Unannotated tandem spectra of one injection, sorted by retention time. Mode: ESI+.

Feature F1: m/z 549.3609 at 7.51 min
strong (>30%): 163.0728 177.0885 207.0990 223.1303 253.1408
medium (5-30%): 179.1043 193.1199 209.1145 239.1252 269.1356 283.1514 315.1775 369.2246
weak (<5%): 59.0500 131.1067 225.1095 251.1237 255.1561 285.1676 293.1730 297.1669 299.1827 301.1611 325.1992 337.1976 355.2095

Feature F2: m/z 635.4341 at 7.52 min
strong (>30%): 177.0885 179.1041 193.1198 207.0990 223.1303 253.1409
medium (5-30%): 131.1064 163.0727 209.1151 239.1253 255.1566
weak (<5%): 59.0500 127.0756 251.1253 253.1674 267.1555 269.1363 269.1720 285.1689 293.1725 295.1880 297.1678 307.1870 309.2030 325.1997 334.1183 337.1974 339.2143 355.2090 357.2235 369.2234 498.5286

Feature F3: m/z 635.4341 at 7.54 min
strong (>30%): 177.0885 179.1042 193.1199 207.0991 223.1304 253.1408
medium (5-30%): 131.1069 163.0728 209.1147 239.1251
weak (<5%): 59.0500 80.0256 159.0691 251.1249 255.1565 267.1572 269.1363 269.1708 283.1508 285.1673 293.1722 297.1679 307.1897 309.2017 325.1990 337.1982 339.2137 355.2088 357.2254 369.2250 401.2515 419.2542 455.3013 492.0027 627.8534 628.6539

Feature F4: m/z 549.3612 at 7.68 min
strong (>30%): 163.0728 177.0885 207.0992 223.1305 239.1254 253.1409
medium (5-30%): 131.1069 135.0805 179.1041 193.1201 209.1148 269.1353 283.1518 315.1779 325.1825
weak (<5%): 56.9637 59.0499 60.9630 72.9350 82.9164 113.0000 148.9460 173.0964 220.9879 251.1261 265.1802 285.1698 293.1732 301.1624 334.0665 355.2076 369.2249

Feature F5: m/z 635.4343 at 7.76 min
strong (>30%): 177.0885 179.1042 193.1198 207.0990 223.1303 253.1409
medium (5-30%): 131.1068 163.0728 209.1147 239.1253 251.1251 255.1564
weak (<5%): 59.0500 127.0755 225.1457 267.1549 269.1355 269.1717 285.1674 293.1723 297.1672 307.1863 309.2032 325.1981 339.2159 341.2293 355.2083 357.2231 369.2256

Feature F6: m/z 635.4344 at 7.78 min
strong (>30%): 177.0885 179.1041 193.1199 207.0992 223.1304 253.1408
medium (5-30%): 131.1069 163.0729 209.1147 239.1253 255.1568 285.1670
weak (<5%): 59.0500 251.1252 267.1568 269.1372 269.1713 293.1714 295.1890 297.1678 307.1885 325.1985 337.1973 339.2138 355.2106 357.2264 369.2262 455.2984

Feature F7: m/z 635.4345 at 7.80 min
strong (>30%): 177.0885 207.0992 223.1303 239.1252 253.1410
medium (5-30%): 131.1067 163.0727 179.1042 193.1196 209.1142 255.1565 285.1668
weak (<5%): 55.9164 57.0709 59.0500 75.0452 109.9674 125.0980 251.1255 269.1362 269.1728 293.1731 295.1877 297.1669 307.1868 325.1969 339.2133 369.2246 455.2959 490.9146 519.0926 546.3503 613.5529

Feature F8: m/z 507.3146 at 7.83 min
strong (>30%): 177.0885 207.0990 253.1408 283.1515
medium (5-30%): 223.1301 301.1621 329.1932
weak (<5%): 57.0707 67.0550 81.0706 83.0862 85.1019 93.0704 95.0859 107.0855 109.1015 149.1327 193.1195 269.1344 299.1818 359.2034 369.2248 377.2148

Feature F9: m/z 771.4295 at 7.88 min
strong (>30%): 545.2497 621.3040
medium (5-30%): 173.0963 177.0886 184.0735 191.1073 205.1223 207.0995 313.1398 323.1266 325.1409 501.2599 513.2612 515.2765 557.2526 559.2689 561.2858 589.2764 591.2935
weak (<5%): 62.8834 103.0157 193.1196 201.0198 223.1306 235.1324 249.1117 307.1698 311.1259 355.9942 399.1796 524.9456 529.2563 547.2751 609.3014 639.3117

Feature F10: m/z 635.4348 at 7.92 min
strong (>30%): 177.0885 193.1200 207.0992 223.1304 253.1411
medium (5-30%): 163.0727 179.1041 209.1153 239.1253 255.1569
weak (<5%): 59.0501 75.0448 81.0705 106.0673 131.1071 165.0881 251.1246 269.1368 269.1729 285.1669 297.1684 325.1972 339.2135 357.2298 369.2239 476.9521 635.4304

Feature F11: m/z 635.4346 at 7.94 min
strong (>30%): 177.0885 193.1198 207.0991 223.1304 253.1410
medium (5-30%): 131.1071 163.0728 179.1041 209.1157 239.1252 255.1568
weak (<5%): 59.0500 75.0445 80.0257 99.8875 109.1019 133.0868 193.0835 221.1146 251.1251 259.9180 267.1569 269.1373 269.1727 285.1680 293.1723 295.1881 297.1671 325.1999 337.1996 339.2154 355.2069 357.2232 369.2239 447.4405

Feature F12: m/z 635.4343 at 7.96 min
strong (>30%): 177.0885 193.1199 207.0991 223.1304 253.1408
medium (5-30%): 131.1071 163.0728 179.1042 209.1147 239.1254 255.1570
weak (<5%): 59.0499 225.1464 251.1249 267.1562 269.1357 269.1725 285.1663 293.1716 297.1676 325.1995 337.1999 339.2141 341.2292 355.2107 357.2249 369.2239

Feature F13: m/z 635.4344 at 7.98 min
strong (>30%): 177.0885 179.1041 193.1198 207.0991 223.1303 253.1409
medium (5-30%): 131.1071 163.0728 209.1147 239.1252 255.1568 325.1983
weak (<5%): 59.0500 98.9846 127.0759 225.1451 229.0806 251.1253 267.1571 269.1374 269.1718 285.1666 293.1730 297.1675 307.1886 309.2030 339.2137 341.2307 355.2089 357.2261 369.2245 419.2620 455.3016

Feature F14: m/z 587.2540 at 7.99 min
strong (>30%): 98.9847 193.1199 227.0835
medium (5-30%): 135.0806 155.0469 177.0885 209.1511 211.1096 223.1304 239.1615
weak (<5%): 57.0708 59.0500 75.0448 107.0498 116.9952 131.1070 133.0651 155.0108 161.0963 173.0964 183.0570 191.1073 249.0529 267.1573 311.2574 337.2352 361.1769

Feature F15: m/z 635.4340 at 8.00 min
strong (>30%): 177.0885 193.1198 207.0991 223.1304 253.1408
medium (5-30%): 131.1068 163.0728 179.1040 209.1146 239.1253
weak (<5%): 59.0500 80.0255 221.1142 225.1454 251.1246 255.1569 267.1564 269.1370 269.1714 285.1671 293.1725 297.1675 307.1880 309.2025 325.1989 337.1989 339.2145 355.2087 357.2254 369.2239 455.2977

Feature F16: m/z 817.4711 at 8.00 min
strong (>30%): 177.0885 191.1068 207.0991 253.1407 283.1514
medium (5-30%): 173.0963 193.1205 205.1223 223.1307 235.1328 301.1631 329.1933 397.2010 559.2660 561.2819 575.2986 591.2933 635.3211 645.3405 689.3668
weak (<5%): 71.0500 135.0807 163.0747 175.1120 184.0732 203.1058 473.2290 543.2728 573.2806 603.2950 605.3080 637.3351 637.5939 667.3455 677.3662 721.3896

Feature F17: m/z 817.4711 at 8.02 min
strong (>30%): 177.0885 191.1069 207.0992 253.1410 283.1515 559.2669
medium (5-30%): 71.0499 173.0964 205.1222 223.1309 235.1327 329.1940 397.2013 561.2827 591.2929 603.2899 605.3090 607.3253 635.3214 637.3359 637.5941 667.3480
weak (<5%): 59.0500 135.0807 163.0741 175.1121 184.0736 193.1197 203.1059 301.1625 473.2329 499.2460 527.2434 543.2697 545.2831 575.3004

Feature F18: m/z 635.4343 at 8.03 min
strong (>30%): 177.0885 193.1199 207.0991 223.1303 253.1409
medium (5-30%): 131.1070 163.0729 179.1041 209.1148 239.1251 251.1257
weak (<5%): 59.0500 82.9176 225.1464 253.1675 255.1568 267.1561 269.1363 269.1720 285.1663 293.1717 297.1664 307.1885 325.1988 339.2145 341.2288 355.2098 357.2234 369.2245 635.4362

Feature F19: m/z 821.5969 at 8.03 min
strong (>30%): 177.0885 193.1199 223.1304
medium (5-30%): 131.1069 207.0993 209.1510 239.1618 309.2037
weak (<5%): 59.0500 127.0758 179.1039 235.1308 237.1466 251.1257 253.1402 267.1573 293.1724 307.1891 339.2139 373.2571 585.4005

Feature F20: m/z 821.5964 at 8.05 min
strong (>30%): 177.0885 193.1199 223.1304
medium (5-30%): 131.1069 207.0991 209.1511 239.1617
weak (<5%): 59.0500 75.0448 96.0572 127.0759 179.1043 235.1305 251.1257 253.1403 267.1570 293.1726 307.1882 309.2040 339.2159 455.2988 469.3161

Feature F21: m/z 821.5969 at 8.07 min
strong (>30%): 177.0886 193.1199 223.1304
medium (5-30%): 131.1069 207.0994 209.1511 239.1617 309.2035
weak (<5%): 59.0500 179.1041 251.1251 253.1412 267.1573 293.1725 307.1878 339.2128 455.3005 585.3963 821.6064

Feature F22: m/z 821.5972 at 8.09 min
strong (>30%): 177.0886 193.1199 223.1305
medium (5-30%): 131.1069 207.0993 209.1513 239.1617 309.2035
weak (<5%): 59.0501 127.0758 179.1044 235.1308 237.1463 251.1264 253.1414 267.1572 293.1725 307.1891 339.2127 373.2572 821.5862

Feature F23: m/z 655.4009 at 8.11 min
strong (>30%): 509.3066 655.4023
medium (5-30%): 595.3791
weak (<5%): 207.1001 391.2049 477.2787 627.4109

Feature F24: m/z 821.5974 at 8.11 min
strong (>30%): 177.0885 193.1199 223.1304
medium (5-30%): 131.1069 207.0991 209.1511 239.1615 309.2043
weak (<5%): 59.0500 75.0449 179.1043 221.1150 235.1301 237.1459 251.1244 253.1407 267.1560 293.1715 307.1869 339.2141 357.2265 373.2567 469.3191 821.5950

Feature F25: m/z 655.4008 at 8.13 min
strong (>30%): 595.3794 655.4002
medium (5-30%): 509.3066
weak (<5%): 171.0140 177.0882 207.0995 253.1404 283.1495 477.2784 537.3074 569.8857 627.4045 637.5970

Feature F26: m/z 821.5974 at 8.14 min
strong (>30%): 177.0885 193.1199 223.1304
medium (5-30%): 59.0499 207.0990 209.1511 239.1614 309.2032
weak (<5%): 75.0448 131.1072 179.1043 235.1327 239.0833 251.1259 253.1409 267.1565 307.1877 327.2117 339.2139 373.2586 494.1773 494.9393 541.3783 555.4870 563.2216 595.2440 747.6083

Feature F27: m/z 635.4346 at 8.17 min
strong (>30%): 177.0885 179.1042 193.1198 207.0992 223.1304 253.1409
medium (5-30%): 131.1067 163.0727 209.1148 239.1253 255.1567
weak (<5%): 59.0500 225.1457 251.1252 267.1566 269.1356 269.1717 285.1670 293.1718 297.1666 301.1132 307.1875 309.2048 325.1970 339.2147 355.2090 369.2241 443.3044 566.5200 576.4080 635.4422

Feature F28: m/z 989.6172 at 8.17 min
strong (>30%): 177.0885 191.1068 207.0990 223.1304 253.1408 645.3397 989.6065
medium (5-30%): 173.0960 193.1198 205.1228 299.1826 369.2270 561.2850 573.2814 605.3079 635.3234 647.3550 657.3387 659.3570 661.3716 677.3663 682.3519 689.3644 691.3812 721.3923 723.4065 807.4726
weak (<5%): 187.1122 283.1532 545.2941 550.2925 559.2681 575.2948 663.3837 711.3757 763.4338

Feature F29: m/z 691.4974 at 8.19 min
strong (>30%): 177.0886 193.1199 223.1305 253.1410
medium (5-30%): 207.0992 239.1615 265.1771 269.1723 295.1880
weak (<5%): 59.0501 131.1069 179.1044 209.1517 251.1254 267.1575 293.1723 311.2198 325.1982 339.2162 341.2315 351.2142 369.2257 411.2722 475.3210

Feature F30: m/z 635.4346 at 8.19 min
strong (>30%): 177.0885 179.1041 193.1199 207.0992 223.1303 253.1410
medium (5-30%): 163.0728 209.1151 239.1253 255.1566
weak (<5%): 59.0500 82.9196 110.9144 131.1069 225.1462 251.1249 267.1562 269.1365 269.1718 285.1671 293.1729 297.1664 325.1984 334.0566 339.2139 369.2248 517.8414

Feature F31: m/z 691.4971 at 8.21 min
strong (>30%): 177.0885 193.1199 223.1304
medium (5-30%): 207.0991 253.1408 269.1721 295.1880
weak (<5%): 59.0500 131.1068 179.1039 209.1514 239.1612 251.1260 265.1771 267.1570 293.1717 297.1667 309.2039 311.2193 325.1986 339.2144 341.2298 351.2165 369.2243 411.2714

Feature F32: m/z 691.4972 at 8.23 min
strong (>30%): 177.0885 193.1199 223.1304
medium (5-30%): 207.0991 253.1409 265.1774 269.1723 295.1880
weak (<5%): 59.0500 131.1068 179.1039 209.1513 239.1620 251.1262 267.1565 293.1735 295.1545 307.1874 309.2031 311.2193 325.1982 339.2131 341.2296 351.2133 369.2245 411.2698

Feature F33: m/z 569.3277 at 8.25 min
strong (>30%): 509.3064 569.3275
medium (5-30%): 423.2330
weak (<5%): 107.0857 119.0858 121.1012 133.1009 145.1013 157.1006 171.1161 175.1474 177.0888 193.1194 197.1324 337.2350 338.2615 339.2637 347.1816 391.2071 477.3670 525.3016 541.3308

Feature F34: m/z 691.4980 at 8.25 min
strong (>30%): 177.0886 193.1200 223.1305
medium (5-30%): 207.0992 253.1411 269.1721 295.1881 481.2568
weak (<5%): 59.0500 131.1068 179.1048 209.1518 239.1618 251.1254 265.1764 267.1569 293.1735 307.1900 311.2205 325.1988 339.2157 341.2289 351.2143 357.2256 369.2243 454.1949 552.6563 613.3746 633.7502

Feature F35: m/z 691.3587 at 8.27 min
strong (>30%): 691.3582
medium (5-30%): 177.0886 193.1198 207.0989 223.1303 481.2562
weak (<5%): 96.0890 131.1073 136.9948 163.0727 178.0438 179.1039 233.0918 253.1410 265.1769 269.1724 295.1885 332.2868 341.2290 499.2700 558.0493 561.2232 635.2961

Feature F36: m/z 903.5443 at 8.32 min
strong (>30%): 177.0885 191.1069 207.0992 223.1300 253.1409 283.1514 329.1937
medium (5-30%): 99.0448 135.0805 173.0964 187.1120 193.1199 205.1223 235.1324 543.2692 559.2664 561.2845 591.2910 603.2873 635.3181 645.3383 647.3520 657.3375 659.3544 677.3654 689.3647 691.3803 721.3961
weak (<5%): 82.9310 131.1068 161.0963 573.2832 575.2999 605.3030 661.3672 693.3943

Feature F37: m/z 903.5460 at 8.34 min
strong (>30%): 177.0885 191.1069 207.0991 223.1302 253.1409
medium (5-30%): 135.0808 173.0963 187.1119 193.1196 205.1226 235.1323 283.1512 329.1939 369.2253 397.1994 559.2690 561.2825 573.2775 591.2939 605.3046 635.3218 637.3351 645.3416 647.3566 659.3563 661.3712 677.3680 689.3632 691.3825 721.3921
weak (<5%): 99.0445 253.1674 299.1839 575.2991 603.2953 753.4250

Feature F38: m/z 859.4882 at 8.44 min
strong (>30%): 293.0545 317.1790 359.1895 553.2690
medium (5-30%): 158.9967 219.0179 275.0439 311.0646 331.1945 335.1895 358.2050 377.2002 389.1998 391.2154 535.2585 813.4825
weak (<5%): 173.0126 177.0073 185.0127 191.0229 199.0283 201.0081 203.0234 215.0227 217.0381 237.0273 316.0704 319.1946 343.1931 349.2054 371.1905 373.2035 403.2174 419.2095 461.2206 497.2404

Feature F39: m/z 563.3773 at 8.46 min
strong (>30%): 177.0885 207.0990 223.1303 253.1408
medium (5-30%): 131.1068 193.1195 283.1516 299.1834 329.1932 369.2247
weak (<5%): 59.0499 75.0446 251.1245 269.1735 283.1204 301.1621 413.2496

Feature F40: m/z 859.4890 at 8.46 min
strong (>30%): 293.0545 317.1790 359.1897 553.2688
medium (5-30%): 158.9968 275.0442 311.0643 331.1948 335.1891 373.2061 377.2003 389.2000 391.2158 535.2590 813.4778
weak (<5%): 68.8982 173.0106 177.0066 185.0125 188.9761 189.8576 199.0281 207.9523 215.0226 219.0179 304.0460 358.2073 371.1891 403.2188 419.2094 497.2407 747.5894 849.2710

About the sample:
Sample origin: Nicotiana tabacum
Acquired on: Orbitrap Fusion
Sample: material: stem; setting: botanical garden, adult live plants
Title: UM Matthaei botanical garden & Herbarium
